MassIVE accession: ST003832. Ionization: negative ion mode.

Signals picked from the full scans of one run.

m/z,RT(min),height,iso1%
544.068,9.14,1.0e5,-
417.044,9.14,9.7e4,-
373.025,9.14,9.3e4,-
372.031,9.16,2.1e5,-
524.082,9.16,5.0e4,-
480.102,9.16,4.2e4,-
619.100,9.16,4.0e4,-
406.994,9.16,3.7e4,-
177.004,9.17,4.5e5,-
395.065,9.17,3.6e5,-
233.031,9.17,3.0e5,-
362.051,9.17,2.2e5,-
409.009,9.17,1.9e5,-
541.056,9.17,1.6e5,-
435.079,9.17,1.6e5,-
523.091,9.17,1.5e5,-
522.088,9.19,2.6e5,-
565.038,9.19,2.2e5,-
300.040,9.19,2.2e5,-
379.070,9.19,1.9e5,-
386.114,9.19,1.8e5,-
572.059,9.21,5.1e4,-
359.074,9.21,4.6e4,-
231.063,9.21,3.2e5,-
347.027,9.21,2.7e5,-
533.059,9.21,2.7e5,-
520.093,9.21,2.0e5,-
403.969,9.23,4.8e4,-
491.085,9.23,4.1e4,-
420.084,9.23,3.9e4,-
532.063,9.23,3.8e4,-
391.012,9.23,3.4e4,-
350.884,9.26,4.3e5,-
543.060,9.26,3.4e5,-
351.093,9.31,9.9e4,-
587.029,9.31,4.4e4,-
374.054,9.31,4.2e5,-
573.018,9.31,3.3e5,-
351.029,9.33,1.5e5,-
254.006,9.34,3.5e5,-
